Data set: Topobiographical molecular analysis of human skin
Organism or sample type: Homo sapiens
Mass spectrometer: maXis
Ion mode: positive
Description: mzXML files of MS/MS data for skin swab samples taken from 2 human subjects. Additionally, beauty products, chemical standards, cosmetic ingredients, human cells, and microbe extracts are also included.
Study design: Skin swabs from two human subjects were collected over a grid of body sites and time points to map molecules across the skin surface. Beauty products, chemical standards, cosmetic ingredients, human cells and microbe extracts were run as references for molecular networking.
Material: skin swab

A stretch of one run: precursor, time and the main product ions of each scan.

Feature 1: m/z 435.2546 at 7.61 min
Mz 105.0321 Int 27
Mz 111.0413 Int 3
Mz 123.0429 Int 5
Mz 129.0517 Int 6
Mz 155.0088 Int 4
Mz 177.0898 Int 100
Mz 178.0923 Int 12
Mz 195.1000 Int 3
Mz 251.0448 Int 15
Mz 252.0486 Int 8
Mz 255.1915 Int 5
Mz 299.2204 Int 3
Mz 313.2363 Int 12

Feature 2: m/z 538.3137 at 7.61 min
Mz 105.0318 Int 20
Mz 177.0895 Int 74
Mz 178.0935 Int 10
Mz 199.1677 Int 100
Mz 200.1713 Int 12
Mz 377.1944 Int 25
Mz 378.1988 Int 11
Mz 379.2005 Int 4
Mz 385.1172 Int 3
Mz 399.2717 Int 17
Mz 400.2730 Int 6

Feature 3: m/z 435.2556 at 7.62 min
Mz 101.0904 Int 7
Mz 105.0662 Int 30
Mz 106.0694 Int 5
Mz 111.0784 Int 6
Mz 123.0806 Int 5
Mz 129.0938 Int 8
Mz 177.1455 Int 100
Mz 178.1486 Int 15
Mz 251.1228 Int 10
Mz 313.3347 Int 10
Mz 314.3364 Int 4

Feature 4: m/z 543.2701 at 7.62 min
Mz 107.0829 Int 17
Mz 135.1234 Int 40
Mz 141.1555 Int 10
Mz 145.1664 Int 60
Mz 177.1507 Int 21
Mz 199.2279 Int 16
Mz 207.1315 Int 11
Mz 251.1280 Int 12
Mz 289.2443 Int 13
Mz 383.3751 Int 22
Mz 385.2366 Int 93
Mz 386.2459 Int 19
Mz 387.3349 Int 33
Mz 403.2602 Int 12
Mz 425.4775 Int 14
Mz 525.4365 Int 19
Mz 527.5356 Int 100
Mz 528.5392 Int 21

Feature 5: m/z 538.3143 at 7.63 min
Mz 91.0807 Int 7
Mz 103.1093 Int 7
Mz 105.0643 Int 29
Mz 123.0816 Int 9
Mz 135.1204 Int 14
Mz 177.1449 Int 79
Mz 178.1482 Int 17
Mz 199.2313 Int 100
Mz 200.2320 Int 17
Mz 251.1217 Int 7
Mz 283.3514 Int 8
Mz 312.3496 Int 8
Mz 377.3106 Int 41
Mz 378.3196 Int 13
Mz 385.2432 Int 15
Mz 399.3963 Int 26
Mz 400.4091 Int 8
Mz 521.4692 Int 10

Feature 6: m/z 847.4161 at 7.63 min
Mz 173.2072 Int 6
Mz 177.1466 Int 5
Mz 231.2689 Int 3
Mz 345.2395 Int 5
Mz 436.4120 Int 4
Mz 457.3989 Int 100
Mz 458.4027 Int 37
Mz 459.4043 Int 4
Mz 829.8838 Int 3

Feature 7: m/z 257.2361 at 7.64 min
Mz 89.1164 Int 25
Mz 93.1232 Int 13
Mz 97.1245 Int 22
Mz 101.1266 Int 13
Mz 103.1393 Int 100
Mz 111.1485 Int 16
Mz 127.1539 Int 13
Mz 163.1759 Int 26
Mz 173.0944 Int 16
Mz 239.2800 Int 13

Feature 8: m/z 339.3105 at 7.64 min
Mz 91.1133 Int 3
Mz 105.0961 Int 3
Mz 163.1754 Int 5
Mz 280.8472 Int 3
Mz 301.3282 Int 4
Mz 304.9258 Int 4
Mz 337.3170 Int 100

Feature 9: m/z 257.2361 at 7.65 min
Mz 89.1137 Int 9
Mz 97.1239 Int 9
Mz 101.1212 Int 11
Mz 103.1395 Int 100
Mz 104.1438 Int 9
Mz 111.1489 Int 14
Mz 115.1464 Int 9
Mz 163.1769 Int 19

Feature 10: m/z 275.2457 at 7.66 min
Mz 89.1159 Int 33
Mz 103.1386 Int 100
Mz 111.1451 Int 32
Mz 141.9943 Int 32
Mz 145.1924 Int 30
Mz 179.2178 Int 33
Mz 257.2927 Int 28
Mz 257.3150 Int 35
Mz 264.0936 Int 29

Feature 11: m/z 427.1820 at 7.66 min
Mz 93.1318 Int 5
Mz 117.1434 Int 5
Mz 155.1838 Int 6
Mz 178.1359 Int 5
Mz 186.1961 Int 5
Mz 204.2401 Int 5
Mz 223.2826 Int 5
Mz 253.2144 Int 5
Mz 271.2779 Int 5
Mz 273.1985 Int 100
Mz 274.2044 Int 24
Mz 291.2252 Int 6
Mz 306.3615 Int 5
Mz 358.7678 Int 5
Mz 359.4448 Int 6
Mz 386.4651 Int 5
Mz 409.6630 Int 5
Mz 425.6503 Int 8

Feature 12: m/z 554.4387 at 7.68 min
Mz 105.1000 Int 6
Mz 133.1681 Int 13
Mz 163.2127 Int 6
Mz 175.2173 Int 6
Mz 177.1998 Int 6
Mz 185.2256 Int 7
Mz 207.1652 Int 6
Mz 237.2901 Int 6
Mz 239.2856 Int 7
Mz 251.2057 Int 6
Mz 327.4046 Int 14
Mz 328.4091 Int 8
Mz 337.1858 Int 6
Mz 338.3444 Int 6
Mz 537.7729 Int 100
Mz 538.7809 Int 15
Mz 539.7749 Int 13
Mz 551.7182 Int 9

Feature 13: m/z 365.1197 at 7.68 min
Mz 155.0919 Int 100
Mz 179.2202 Int 73
Mz 239.1626 Int 81
Mz 243.2522 Int 62
Mz 251.3078 Int 96
Mz 363.4392 Int 77

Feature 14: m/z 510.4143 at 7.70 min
Mz 105.0977 Int 6
Mz 121.1421 Int 3
Mz 133.1678 Int 18
Mz 151.1885 Int 3
Mz 177.2022 Int 20
Mz 178.2061 Int 4
Mz 195.2448 Int 5
Mz 221.2806 Int 7
Mz 245.2861 Int 3
Mz 248.2838 Int 3
Mz 265.3238 Int 6
Mz 266.3017 Int 6
Mz 270.3085 Int 4
Mz 283.3517 Int 14
Mz 450.0764 Int 3
Mz 493.7189 Int 100
Mz 494.7195 Int 28
Mz 495.7292 Int 13

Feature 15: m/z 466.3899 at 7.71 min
Mz 105.0988 Int 10
Mz 133.1689 Int 9
Mz 177.1999 Int 15
Mz 177.2229 Int 10
Mz 221.2789 Int 6
Mz 239.2975 Int 28
Mz 240.3021 Int 4
Mz 251.2026 Int 14
Mz 257.2339 Int 3
Mz 379.3470 Int 3
Mz 400.4578 Int 3
Mz 427.4691 Int 24
Mz 428.4763 Int 7
Mz 449.6652 Int 100
Mz 450.6672 Int 32
Mz 451.6700 Int 4

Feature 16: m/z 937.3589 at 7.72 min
Mz 149.1149 Int 53
Mz 163.1772 Int 63
Mz 171.1191 Int 53
Mz 177.1997 Int 100
Mz 203.2084 Int 53
Mz 229.2323 Int 55
Mz 251.2047 Int 37
Mz 351.3961 Int 63
Mz 377.4262 Int 39
Mz 491.5487 Int 50
Mz 513.5502 Int 37
Mz 530.7645 Int 50
Mz 535.6968 Int 53
Mz 545.7041 Int 50
Mz 554.7074 Int 82
Mz 676.8436 Int 53
Mz 811.0772 Int 50
Mz 937.3697 Int 37

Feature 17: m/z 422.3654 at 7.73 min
Mz 133.1679 Int 22
Mz 151.1908 Int 3
Mz 152.1577 Int 4
Mz 177.2242 Int 6
Mz 195.2447 Int 34
Mz 196.2487 Int 5
Mz 222.2518 Int 8
Mz 233.1804 Int 5
Mz 251.2041 Int 100
Mz 252.2092 Int 16
Mz 278.3463 Int 5

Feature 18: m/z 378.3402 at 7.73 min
Mz 107.1350 Int 13
Mz 108.9931 Int 8
Mz 115.1252 Int 7
Mz 125.0880 Int 9
Mz 129.1351 Int 7
Mz 133.1673 Int 39
Mz 149.1201 Int 8
Mz 151.1913 Int 100
Mz 152.1958 Int 18
Mz 153.1935 Int 11
Mz 226.1687 Int 7
Mz 255.3125 Int 10
Mz 337.3167 Int 9
Mz 363.4430 Int 10
Mz 365.4362 Int 7

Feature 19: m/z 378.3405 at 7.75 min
Mz 93.1252 Int 5
Mz 107.1388 Int 6
Mz 121.1404 Int 3
Mz 133.1683 Int 22
Mz 151.1911 Int 100
Mz 152.1962 Int 10
Mz 250.2503 Int 6
Mz 337.3166 Int 4
Mz 337.3803 Int 3
Mz 339.3941 Int 5
Mz 357.4167 Int 5

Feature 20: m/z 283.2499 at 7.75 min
Mz 91.1066 Int 43
Mz 93.1282 Int 50
Mz 97.1255 Int 100
Mz 111.1515 Int 72
Mz 115.1457 Int 69
Mz 119.1589 Int 39
Mz 129.1735 Int 43
Mz 143.0772 Int 37
Mz 149.1590 Int 39
Mz 253.2259 Int 39

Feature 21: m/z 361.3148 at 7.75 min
Mz 105.0985 Int 36
Mz 133.1678 Int 4
Mz 151.1915 Int 9
Mz 152.1997 Int 3
Mz 163.1765 Int 100
Mz 164.1798 Int 9

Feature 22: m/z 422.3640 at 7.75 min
Mz 133.1701 Int 3
Mz 152.1541 Int 5
Mz 153.1644 Int 8
Mz 168.1614 Int 3
Mz 175.1249 Int 4
Mz 195.2439 Int 10
Mz 209.2492 Int 3
Mz 233.1804 Int 8
Mz 237.2598 Int 6
Mz 251.2040 Int 100
Mz 252.2091 Int 13
Mz 293.3578 Int 4
Mz 405.4779 Int 4

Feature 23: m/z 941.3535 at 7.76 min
Mz 105.0989 Int 17
Mz 123.1184 Int 16
Mz 177.2016 Int 41
Mz 178.2053 Int 17
Mz 273.3425 Int 17
Mz 417.4497 Int 26
Mz 418.4565 Int 21
Mz 441.4974 Int 38
Mz 535.6979 Int 16
Mz 537.7092 Int 21
Mz 543.7371 Int 17
Mz 566.5703 Int 17
Mz 578.6724 Int 15
Mz 817.9151 Int 22
Mz 818.9167 Int 21
Mz 819.9225 Int 20
Mz 938.0170 Int 48
Mz 939.0128 Int 100

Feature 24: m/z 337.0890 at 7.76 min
Mz 107.1385 Int 100
Mz 125.0680 Int 25
Mz 133.1708 Int 25
Mz 151.1842 Int 27
Mz 186.1122 Int 26
Mz 295.3103 Int 28
Mz 302.3061 Int 29
Mz 313.2930 Int 25
Mz 335.3941 Int 29

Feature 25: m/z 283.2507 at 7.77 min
Mz 93.1260 Int 55
Mz 97.1257 Int 41
Mz 98.1333 Int 29
Mz 111.1495 Int 87
Mz 115.1472 Int 64
Mz 129.1707 Int 100

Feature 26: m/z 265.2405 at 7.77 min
Mz 105.1329 Int 100
Mz 111.1527 Int 74
Mz 123.1206 Int 96
Mz 149.1541 Int 85
Mz 209.9344 Int 74

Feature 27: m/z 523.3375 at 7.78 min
Mz 103.1177 Int 14
Mz 129.1418 Int 12
Mz 211.2258 Int 28
Mz 245.2948 Int 12
Mz 267.2999 Int 11
Mz 283.3492 Int 11
Mz 306.7170 Int 12
Mz 312.3678 Int 11
Mz 360.9261 Int 12
Mz 419.4015 Int 14
Mz 485.6759 Int 17
Mz 503.7735 Int 16
Mz 504.7158 Int 12
Mz 515.1302 Int 14
Mz 521.5425 Int 100
Mz 521.6688 Int 16
Mz 521.7492 Int 15
Mz 521.8179 Int 12

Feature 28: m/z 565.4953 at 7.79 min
Mz 93.1284 Int 28
Mz 105.0978 Int 26
Mz 111.1464 Int 19
Mz 129.1726 Int 19
Mz 163.0454 Int 21
Mz 178.2050 Int 17
Mz 193.2442 Int 16
Mz 353.3043 Int 17
Mz 355.4307 Int 19
Mz 529.8307 Int 56
Mz 530.8370 Int 52
Mz 531.8280 Int 17
Mz 532.8384 Int 22
Mz 547.7725 Int 19
Mz 547.8542 Int 100
Mz 548.8527 Int 22

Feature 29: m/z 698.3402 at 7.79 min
Mz 105.0983 Int 14
Mz 111.1134 Int 16
Mz 177.2010 Int 100
Mz 183.2169 Int 12
Mz 201.2376 Int 62
Mz 255.3186 Int 15
Mz 273.3430 Int 26
Mz 328.3955 Int 36
Mz 365.3654 Int 35
Mz 377.4322 Int 29
Mz 378.4340 Int 13
Mz 401.4684 Int 53
Mz 402.4770 Int 12
Mz 428.5111 Int 14
Mz 429.0130 Int 16
Mz 473.5723 Int 16
Mz 537.6331 Int 13
Mz 538.1382 Int 13

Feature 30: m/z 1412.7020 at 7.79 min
Mz 177.2015 Int 68
Mz 178.2080 Int 11
Mz 183.2150 Int 19
Mz 201.2380 Int 100
Mz 202.2433 Int 13
Mz 255.3182 Int 30
Mz 273.3409 Int 39
Mz 377.4346 Int 85
Mz 378.4371 Int 14
Mz 383.4453 Int 19
Mz 401.4699 Int 93
Mz 402.4731 Int 23
Mz 455.5423 Int 16
Mz 473.5727 Int 12
Mz 577.6684 Int 25
Mz 578.6756 Int 13
Mz 601.7020 Int 25
Mz 777.8977 Int 11

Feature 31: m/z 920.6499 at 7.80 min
Mz 105.0626 Int 34
Mz 111.0780 Int 24
Mz 177.1452 Int 100
Mz 183.1539 Int 26
Mz 255.2442 Int 31
Mz 377.3133 Int 38
Mz 412.0643 Int 31
Mz 434.0869 Int 41
Mz 471.4197 Int 32
Mz 566.1404 Int 44
Mz 599.4647 Int 34
Mz 678.1824 Int 40
Mz 790.2541 Int 36
Mz 903.9442 Int 27
Mz 904.9482 Int 33
Mz 916.7641 Int 32
Mz 917.7575 Int 76
Mz 918.7677 Int 40

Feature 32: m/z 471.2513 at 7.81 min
Mz 123.1543 Int 38
Mz 175.0675 Int 77
Mz 178.1511 Int 40
Mz 191.2338 Int 40
Mz 201.1709 Int 40
Mz 208.1945 Int 42
Mz 238.2916 Int 42
Mz 259.2810 Int 43
Mz 263.1448 Int 37
Mz 340.3072 Int 45
Mz 340.3365 Int 50
Mz 353.3940 Int 43
Mz 389.3542 Int 38
Mz 427.3366 Int 95
Mz 428.3378 Int 100
Mz 439.4730 Int 42
Mz 452.5132 Int 38
Mz 468.4826 Int 38

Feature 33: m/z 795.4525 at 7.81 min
Mz 157.1547 Int 18
Mz 205.1672 Int 21
Mz 207.1801 Int 20
Mz 237.1817 Int 17
Mz 327.3413 Int 17
Mz 337.2099 Int 100
Mz 415.3565 Int 18
Mz 455.3700 Int 22
Mz 455.4283 Int 20
Mz 469.3971 Int 20
Mz 509.4597 Int 30
Mz 523.4606 Int 17
Mz 561.5029 Int 19
Mz 630.5444 Int 22
Mz 669.5443 Int 48
Mz 670.5651 Int 22
Mz 709.6365 Int 29
Mz 723.6627 Int 22

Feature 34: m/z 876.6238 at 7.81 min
Mz 133.1266 Int 26
Mz 261.1925 Int 22
Mz 300.2325 Int 21
Mz 309.2890 Int 31
Mz 337.2093 Int 42
Mz 353.1399 Int 23
Mz 417.3121 Int 26
Mz 432.5102 Int 21
Mz 437.4481 Int 24
Mz 471.4227 Int 100
Mz 472.4198 Int 26
Mz 473.4212 Int 24
Mz 510.5216 Int 41
Mz 537.5501 Int 42
Mz 538.5510 Int 38
Mz 721.0746 Int 21
Mz 859.9161 Int 90
Mz 860.9042 Int 67

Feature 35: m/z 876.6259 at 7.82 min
Mz 103.0765 Int 32
Mz 111.0403 Int 32
Mz 133.0834 Int 85
Mz 135.0823 Int 35
Mz 177.1091 Int 49
Mz 201.1071 Int 32
Mz 225.2637 Int 32
Mz 273.1756 Int 33
Mz 289.1490 Int 32
Mz 299.1306 Int 39
Mz 357.3337 Int 49
Mz 471.2722 Int 68
Mz 511.3701 Int 45
Mz 537.3763 Int 94
Mz 545.3398 Int 45
Mz 771.5806 Int 35
Mz 859.6435 Int 100
Mz 860.6396 Int 76

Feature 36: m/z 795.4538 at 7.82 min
Mz 101.0567 Int 46
Mz 111.0429 Int 54
Mz 129.0537 Int 88
Mz 177.0908 Int 54
Mz 327.2304 Int 49
Mz 337.1026 Int 100
Mz 437.2099 Int 50
Mz 455.2807 Int 57
Mz 469.2381 Int 49
Mz 495.2921 Int 47
Mz 577.3026 Int 74
Mz 583.2917 Int 46
Mz 669.3427 Int 47
Mz 670.3468 Int 55
Mz 709.4078 Int 49
Mz 791.5396 Int 61
Mz 792.5385 Int 51
Mz 793.4851 Int 47

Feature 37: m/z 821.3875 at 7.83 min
Mz 105.0316 Int 45
Mz 111.0430 Int 17
Mz 130.0556 Int 13
Mz 177.0904 Int 23
Mz 178.0915 Int 25
Mz 338.1062 Int 16
Mz 365.1366 Int 38
Mz 483.3849 Int 13
Mz 577.3056 Int 19
Mz 578.3008 Int 29
Mz 599.2780 Int 100
Mz 600.2852 Int 22
Mz 601.2886 Int 17
Mz 617.2922 Int 48
Mz 618.2968 Int 42
Mz 619.2925 Int 17
Mz 660.2762 Int 13
Mz 819.5696 Int 19

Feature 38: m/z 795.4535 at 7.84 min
Mz 177.0898 Int 23
Mz 337.1061 Int 100
Mz 338.1046 Int 19
Mz 342.2820 Int 23
Mz 365.1394 Int 18
Mz 377.1898 Int 22
Mz 415.2299 Int 18
Mz 430.2639 Int 18
Mz 455.2286 Int 28
Mz 495.2874 Int 25
Mz 509.3065 Int 38
Mz 523.2880 Int 18
Mz 577.3000 Int 56
Mz 669.3375 Int 27
Mz 723.4355 Int 31
Mz 724.4261 Int 20
Mz 756.4833 Int 18
Mz 793.5620 Int 46

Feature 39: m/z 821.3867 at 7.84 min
Mz 111.0437 Int 13
Mz 177.0896 Int 35
Mz 178.0952 Int 13
Mz 183.1004 Int 19
Mz 201.1073 Int 20
Mz 305.0714 Int 13
Mz 365.1389 Int 25
Mz 378.1955 Int 13
Mz 417.1875 Int 13
Mz 477.2496 Int 15
Mz 495.2574 Int 13
Mz 577.2962 Int 17
Mz 578.3015 Int 19
Mz 579.3002 Int 13
Mz 599.2796 Int 100
Mz 600.2862 Int 21
Mz 617.2917 Int 69
Mz 618.2987 Int 29

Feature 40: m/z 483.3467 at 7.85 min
Mz 96.0920 Int 25
Mz 98.9842 Int 24
Mz 112.0840 Int 25
Mz 125.0932 Int 49
Mz 133.0874 Int 26
Mz 171.0994 Int 43
Mz 175.0133 Int 39
Mz 189.1098 Int 43
Mz 215.1189 Int 27
Mz 227.1283 Int 100
Mz 239.1467 Int 68
Mz 239.2353 Int 36
Mz 273.0214 Int 28
Mz 313.2668 Int 25
Mz 435.3676 Int 33
Mz 442.2434 Int 31
Mz 480.3853 Int 33
Mz 481.3786 Int 61

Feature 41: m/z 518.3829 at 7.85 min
Mz 96.0881 Int 5
Mz 97.1014 Int 4
Mz 109.0975 Int 5
Mz 125.0954 Int 4
Mz 136.0144 Int 7
Mz 177.0900 Int 17
Mz 227.1269 Int 58
Mz 228.1312 Int 11
Mz 229.1336 Int 4
Mz 245.1361 Int 27
Mz 246.1377 Int 5
Mz 313.2717 Int 33
Mz 314.2771 Int 8
Mz 481.3570 Int 4
Mz 483.3657 Int 100
Mz 483.4476 Int 4
Mz 484.3705 Int 33
Mz 485.3678 Int 8

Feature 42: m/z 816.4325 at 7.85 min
Mz 105.0326 Int 19
Mz 111.0433 Int 15
Mz 177.0888 Int 40
Mz 183.0987 Int 6
Mz 201.1106 Int 14
Mz 255.1591 Int 10
Mz 337.1373 Int 6
Mz 377.1971 Int 8
Mz 378.1976 Int 6
Mz 477.2951 Int 6
Mz 577.2996 Int 100
Mz 578.3057 Int 35
Mz 579.3022 Int 14
Mz 599.2810 Int 16
Mz 605.3419 Int 11
Mz 617.2917 Int 14
Mz 799.4365 Int 37
Mz 800.4482 Int 16

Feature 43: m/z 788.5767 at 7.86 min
Mz 101.0594 Int 11
Mz 111.0424 Int 30
Mz 129.0548 Int 13
Mz 133.0838 Int 13
Mz 177.1079 Int 12
Mz 197.1200 Int 14
Mz 313.3077 Int 11
Mz 341.2667 Int 15
Mz 357.3328 Int 17
Mz 365.1318 Int 11
Mz 415.2306 Int 14
Mz 429.2464 Int 12
Mz 471.2707 Int 30
Mz 629.3499 Int 15
Mz 771.5825 Int 100
Mz 772.5826 Int 28
Mz 773.5024 Int 38
Mz 774.5096 Int 13

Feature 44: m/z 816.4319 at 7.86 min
Mz 105.0328 Int 18
Mz 111.0419 Int 23
Mz 123.0434 Int 7
Mz 177.0889 Int 40
Mz 178.0938 Int 7
Mz 201.1101 Int 15
Mz 255.1605 Int 7
Mz 377.1927 Int 20
Mz 471.2686 Int 28
Mz 472.2734 Int 12
Mz 577.2988 Int 100
Mz 578.3034 Int 36
Mz 579.3056 Int 9
Mz 599.2793 Int 15
Mz 605.3442 Int 8
Mz 617.2923 Int 12
Mz 799.4346 Int 32
Mz 800.4400 Int 17

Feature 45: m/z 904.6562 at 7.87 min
Mz 115.1091 Int 55
Mz 151.0786 Int 18
Mz 173.1518 Int 100
Mz 177.0880 Int 16
Mz 192.1664 Int 22
Mz 193.1591 Int 16
Mz 231.1930 Int 84
Mz 233.1817 Int 16
Mz 290.2340 Int 18
Mz 291.2203 Int 27
Mz 347.2767 Int 20
Mz 441.2029 Int 16
Mz 471.2706 Int 16
Mz 561.4242 Int 16
Mz 579.4487 Int 20
Mz 887.6705 Int 21
Mz 888.6509 Int 21
Mz 902.4914 Int 18

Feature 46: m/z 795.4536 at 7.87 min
Mz 111.0423 Int 4
Mz 177.0880 Int 7
Mz 201.1121 Int 4
Mz 337.1047 Int 8
Mz 342.2698 Int 4
Mz 365.1306 Int 3
Mz 377.1900 Int 4
Mz 469.2397 Int 3
Mz 495.2905 Int 4
Mz 523.2864 Int 4
Mz 563.3561 Int 4
Mz 577.2961 Int 13
Mz 577.3575 Int 3
Mz 605.3359 Int 4
Mz 630.3430 Int 4
Mz 669.3474 Int 5
Mz 709.4133 Int 4
Mz 793.5640 Int 100

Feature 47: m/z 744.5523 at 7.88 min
Mz 133.0831 Int 31
Mz 221.1322 Int 9
Mz 225.2618 Int 7
Mz 265.1620 Int 11
Mz 313.3089 Int 16
Mz 337.1002 Int 11
Mz 353.2168 Int 10
Mz 358.3371 Int 9
Mz 363.2473 Int 18
Mz 381.0993 Int 7
Mz 385.2306 Int 24
Mz 386.2346 Int 9
Mz 397.2337 Int 10
Mz 503.3090 Int 10
Mz 727.5524 Int 100
Mz 728.5562 Int 51
Mz 729.5574 Int 13
Mz 730.5837 Int 10

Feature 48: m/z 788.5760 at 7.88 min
Mz 101.0574 Int 39
Mz 111.0429 Int 70
Mz 129.0533 Int 100
Mz 133.0823 Int 45
Mz 201.1108 Int 37
Mz 309.1863 Int 37
Mz 313.2994 Int 54
Mz 357.3260 Int 49
Mz 365.1277 Int 77
Mz 415.2321 Int 40
Mz 429.2462 Int 68
Mz 471.2714 Int 83
Mz 755.5075 Int 43
Mz 756.4963 Int 38
Mz 771.5828 Int 81
Mz 772.5909 Int 56
Mz 773.5025 Int 63
Mz 774.5054 Int 39

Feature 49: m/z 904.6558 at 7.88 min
Mz 94.0816 Int 20
Mz 114.1053 Int 21
Mz 115.1105 Int 26
Mz 117.0893 Int 21
Mz 123.1132 Int 15
Mz 173.1500 Int 59
Mz 175.1299 Int 19
Mz 231.1948 Int 100
Mz 232.1975 Int 17
Mz 261.1433 Int 16
Mz 289.2285 Int 43
Mz 347.2744 Int 18
Mz 348.2779 Int 16
Mz 366.1438 Int 16
Mz 821.4279 Int 18
Mz 822.4341 Int 19
Mz 887.6608 Int 50
Mz 888.6758 Int 30

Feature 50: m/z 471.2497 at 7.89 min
Mz 105.0703 Int 13
Mz 153.1211 Int 11
Mz 169.0822 Int 13
Mz 175.0134 Int 27
Mz 178.0975 Int 11
Mz 179.1684 Int 12
Mz 188.1125 Int 11
Mz 191.1789 Int 11
Mz 199.1322 Int 13
Mz 215.1248 Int 15
Mz 217.1415 Int 45
Mz 239.2342 Int 22
Mz 277.2161 Int 11
Mz 313.2701 Int 63
Mz 455.3705 Int 100
Mz 456.3770 Int 17
Mz 457.3678 Int 17
Mz 469.3134 Int 15

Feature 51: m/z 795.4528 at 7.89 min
Mz 177.0903 Int 20
Mz 301.1995 Int 15
Mz 365.1349 Int 13
Mz 377.1896 Int 26
Mz 455.2257 Int 15
Mz 456.2187 Int 14
Mz 469.2415 Int 24
Mz 495.2912 Int 41
Mz 496.2876 Int 15
Mz 563.3546 Int 19
Mz 577.2989 Int 100
Mz 578.3024 Int 27
Mz 669.3437 Int 23
Mz 709.4121 Int 17
Mz 710.4156 Int 19
Mz 791.5311 Int 27
Mz 792.5358 Int 15
Mz 793.5646 Int 39

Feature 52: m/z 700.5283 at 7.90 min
Mz 117.0873 Int 7
Mz 133.0840 Int 27
Mz 163.0734 Int 15
Mz 177.1107 Int 8
Mz 221.1316 Int 6
Mz 265.1621 Int 7
Mz 309.1892 Int 6
Mz 313.3047 Int 10
Mz 337.1033 Int 100
Mz 338.1053 Int 31
Mz 357.3380 Int 7
Mz 365.1330 Int 6
Mz 385.2392 Int 8
Mz 459.2818 Int 14
Mz 639.5002 Int 9
Mz 683.5294 Int 80
Mz 684.5364 Int 31
Mz 685.5378 Int 17

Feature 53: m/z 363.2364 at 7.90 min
Mz 90.9247 Int 7
Mz 105.0326 Int 16
Mz 106.0358 Int 17
Mz 121.0279 Int 7
Mz 122.0280 Int 11
Mz 149.0216 Int 100
Mz 152.8112 Int 7
Mz 163.0736 Int 49
Mz 164.0768 Int 32
Mz 165.0834 Int 14
Mz 167.0367 Int 8
Mz 181.1617 Int 7
Mz 243.0975 Int 14
Mz 296.0801 Int 7
Mz 308.0699 Int 7
Mz 321.1060 Int 7
Mz 336.3181 Int 8
Mz 361.2399 Int 16

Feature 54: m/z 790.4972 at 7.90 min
Mz 111.0413 Int 95
Mz 129.0541 Int 47
Mz 130.0608 Int 42
Mz 215.1243 Int 82
Mz 345.2634 Int 28
Mz 365.1340 Int 39
Mz 385.2341 Int 31
Mz 415.2311 Int 29
Mz 429.2465 Int 82
Mz 541.3789 Int 37
Mz 555.3884 Int 36
Mz 557.2991 Int 32
Mz 629.3466 Int 53
Mz 630.3588 Int 34
Mz 755.4976 Int 100
Mz 756.4961 Int 39
Mz 773.5008 Int 97
Mz 774.5003 Int 86

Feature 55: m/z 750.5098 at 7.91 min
Mz 337.1000 Int 3
Mz 385.2333 Int 100
Mz 386.2346 Int 55
Mz 387.2379 Int 4
Mz 427.2664 Int 3
Mz 746.5986 Int 3
Mz 747.5897 Int 3

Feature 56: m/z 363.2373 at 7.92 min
Mz 93.0335 Int 4
Mz 105.0332 Int 11
Mz 106.0374 Int 8
Mz 121.0259 Int 7
Mz 148.9964 Int 3
Mz 149.0215 Int 100
Mz 150.0252 Int 13
Mz 163.0735 Int 16
Mz 164.0771 Int 19
Mz 167.0335 Int 5
Mz 195.1188 Int 3
Mz 247.1288 Int 11
Mz 265.1408 Int 7
Mz 361.2428 Int 6

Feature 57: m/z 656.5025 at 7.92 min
Mz 133.0835 Int 10
Mz 177.1084 Int 10
Mz 221.1354 Int 4
Mz 225.2541 Int 4
Mz 265.1647 Int 9
Mz 266.1647 Int 4
Mz 313.3091 Int 7
Mz 314.3159 Int 5
Mz 327.2027 Int 4
Mz 357.3336 Int 8
Mz 358.3462 Int 3
Mz 415.2493 Int 12
Mz 533.4460 Int 4
Mz 595.4748 Int 5
Mz 639.5034 Int 100
Mz 640.5067 Int 37
Mz 641.5120 Int 12
Mz 642.5112 Int 3

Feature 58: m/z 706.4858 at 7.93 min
Mz 105.0327 Int 8
Mz 142.9959 Int 5
Mz 163.0703 Int 7
Mz 177.0884 Int 11
Mz 197.1570 Int 5
Mz 229.1325 Int 5
Mz 280.2064 Int 5
Mz 347.2135 Int 5
Mz 349.2715 Int 7
Mz 365.1343 Int 100
Mz 366.1400 Int 22
Mz 367.1428 Int 6
Mz 556.8872 Int 5
Mz 685.4166 Int 5
Mz 702.5596 Int 11
Mz 703.5627 Int 16
Mz 704.4174 Int 12
Mz 704.8370 Int 7

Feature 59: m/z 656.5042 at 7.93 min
Mz 133.0843 Int 16
Mz 177.1102 Int 17
Mz 221.1367 Int 9
Mz 265.1611 Int 7
Mz 269.2816 Int 5
Mz 309.1894 Int 4
Mz 313.3069 Int 16
Mz 327.1969 Int 4
Mz 357.3341 Int 11
Mz 415.2505 Int 14
Mz 639.5010 Int 100
Mz 640.5042 Int 43
Mz 641.5085 Int 10

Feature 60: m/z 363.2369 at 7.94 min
Mz 93.0316 Int 4
Mz 99.1147 Int 4
Mz 105.0315 Int 10
Mz 106.0344 Int 11
Mz 111.1115 Int 4
Mz 121.0270 Int 15
Mz 122.0295 Int 8
Mz 149.0216 Int 100
Mz 150.0251 Int 14
Mz 151.0279 Int 6
Mz 163.0735 Int 27
Mz 164.0751 Int 15
Mz 167.0323 Int 7
Mz 168.0340 Int 4
Mz 209.1364 Int 4
Mz 243.0963 Int 5
Mz 265.1423 Int 10
Mz 361.2334 Int 6

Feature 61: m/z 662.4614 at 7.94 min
Mz 95.0482 Int 23
Mz 149.0182 Int 22
Mz 226.2644 Int 20
Mz 301.1407 Int 30
Mz 331.1983 Int 21
Mz 359.3409 Int 31
Mz 365.1371 Int 68
Mz 366.1281 Int 31
Mz 385.2424 Int 32
Mz 386.2417 Int 23
Mz 641.5048 Int 26
Mz 642.5079 Int 32
Mz 658.5317 Int 100
Mz 659.3746 Int 41
Mz 659.4649 Int 30
Mz 659.5398 Int 99
Mz 660.3745 Int 23
Mz 660.5374 Int 29

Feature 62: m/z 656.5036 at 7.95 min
Mz 133.0846 Int 12
Mz 177.0865 Int 5
Mz 177.1116 Int 16
Mz 221.1358 Int 15
Mz 265.1658 Int 10
Mz 309.1974 Int 5
Mz 313.3081 Int 14
Mz 314.3090 Int 5
Mz 357.3337 Int 11
Mz 358.3315 Int 4
Mz 397.2395 Int 4
Mz 415.2535 Int 12
Mz 416.2563 Int 5
Mz 552.4622 Int 4
Mz 639.5004 Int 100
Mz 640.5045 Int 39
Mz 641.5047 Int 8
Mz 653.4470 Int 5

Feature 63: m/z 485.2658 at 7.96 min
Mz 105.0315 Int 100
Mz 106.0466 Int 61
Mz 121.1007 Int 45
Mz 129.0531 Int 45
Mz 165.1267 Int 51
Mz 177.0896 Int 88
Mz 178.0976 Int 49
Mz 187.0993 Int 43
Mz 205.0964 Int 45
Mz 225.0727 Int 45
Mz 239.1590 Int 45
Mz 259.2093 Int 49
Mz 331.2816 Int 45
Mz 385.2272 Int 57
Mz 433.3492 Int 45
Mz 441.2130 Int 61
Mz 447.1441 Int 47
Mz 483.3736 Int 51

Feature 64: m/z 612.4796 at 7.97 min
Mz 133.0846 Int 16
Mz 177.1105 Int 12
Mz 221.1370 Int 8
Mz 265.1636 Int 7
Mz 309.1887 Int 4
Mz 313.3086 Int 9
Mz 314.3098 Int 6
Mz 353.2129 Int 3
Mz 357.3363 Int 9
Mz 358.3405 Int 4
Mz 371.2274 Int 8
Mz 595.4763 Int 100
Mz 596.4792 Int 32
Mz 597.4826 Int 6

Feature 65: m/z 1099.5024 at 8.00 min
Mz 105.0325 Int 17
Mz 111.0427 Int 10
Mz 123.0434 Int 4
Mz 177.0893 Int 100
Mz 178.0925 Int 15
Mz 183.1025 Int 7
Mz 201.1118 Int 16
Mz 255.1558 Int 5
Mz 377.1935 Int 70
Mz 378.1990 Int 17
Mz 383.2044 Int 4
Mz 577.3011 Int 32
Mz 578.3035 Int 14
Mz 777.4060 Int 20
Mz 778.4062 Int 14
Mz 779.4086 Int 5
Mz 905.4541 Int 7
Mz 977.5101 Int 7

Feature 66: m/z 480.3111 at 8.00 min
Mz 105.0324 Int 16
Mz 123.0438 Int 4
Mz 177.0900 Int 100
Mz 178.0931 Int 15
Mz 269.2100 Int 7
Mz 341.2676 Int 10

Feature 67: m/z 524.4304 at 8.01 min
Mz 133.0851 Int 11
Mz 177.1105 Int 8
Mz 283.1742 Int 14
Mz 313.3079 Int 6
Mz 357.3344 Int 3
Mz 507.4248 Int 100
Mz 508.4282 Int 26
Mz 509.4281 Int 4

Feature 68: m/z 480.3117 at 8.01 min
Mz 105.0323 Int 10
Mz 129.0529 Int 4
Mz 133.0848 Int 5
Mz 177.0898 Int 100
Mz 178.0938 Int 10
Mz 239.1473 Int 6
Mz 269.2098 Int 4
Mz 341.2675 Int 9
Mz 463.3978 Int 29
Mz 464.4012 Int 9

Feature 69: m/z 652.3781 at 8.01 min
Mz 105.0319 Int 30
Mz 106.0324 Int 5
Mz 111.0439 Int 11
Mz 129.0542 Int 6
Mz 177.0894 Int 100
Mz 178.0938 Int 15
Mz 183.0966 Int 6
Mz 201.1098 Int 11
Mz 313.2356 Int 42
Mz 314.2403 Int 16
Mz 337.1040 Int 15
Mz 377.1943 Int 62
Mz 378.1975 Int 19
Mz 395.2039 Int 5
Mz 505.2406 Int 8
Mz 513.3434 Int 18
Mz 635.3808 Int 12
Mz 636.3842 Int 8

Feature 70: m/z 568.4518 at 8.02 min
Mz 133.0859 Int 30
Mz 175.1042 Int 9
Mz 177.1091 Int 25
Mz 178.0870 Int 10
Mz 247.1233 Int 9
Mz 251.0833 Int 14
Mz 265.1604 Int 15
Mz 269.1000 Int 11
Mz 327.2002 Int 14
Mz 351.2004 Int 9
Mz 357.3450 Int 11
Mz 365.1354 Int 10
Mz 485.2811 Int 21
Mz 507.4332 Int 10
Mz 551.4523 Int 100
Mz 552.4528 Int 24
Mz 553.4595 Int 12
Mz 566.5488 Int 10

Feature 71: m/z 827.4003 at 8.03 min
Mz 105.0357 Int 4
Mz 177.0891 Int 7
Mz 365.1327 Int 13
Mz 366.1380 Int 4
Mz 485.2871 Int 100
Mz 486.2896 Int 29
Mz 487.2914 Int 7
Mz 577.2921 Int 5

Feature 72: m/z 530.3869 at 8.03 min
Mz 110.1017 Int 77
Mz 159.0373 Int 67
Mz 177.0934 Int 67
Mz 178.1161 Int 67
Mz 210.1154 Int 80
Mz 253.1477 Int 70
Mz 267.0721 Int 67
Mz 278.1537 Int 100
Mz 287.1818 Int 90
Mz 337.0935 Int 70
Mz 342.1902 Int 87
Mz 348.1740 Int 80
Mz 365.1327 Int 80
Mz 413.0971 Int 73
Mz 452.7663 Int 77
Mz 477.3789 Int 70
Mz 483.1650 Int 70
Mz 504.1863 Int 73

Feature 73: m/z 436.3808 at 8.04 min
Mz 133.0849 Int 16
Mz 177.1112 Int 9
Mz 195.1215 Int 33
Mz 196.1221 Int 4
Mz 313.3083 Int 5
Mz 419.3719 Int 100
Mz 420.3744 Int 26
Mz 421.3768 Int 7

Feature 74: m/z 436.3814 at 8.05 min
Mz 133.0845 Int 14
Mz 177.1107 Int 9
Mz 195.1214 Int 40
Mz 313.3086 Int 4
Mz 419.3713 Int 100
Mz 420.3748 Int 23
Mz 421.3788 Int 3
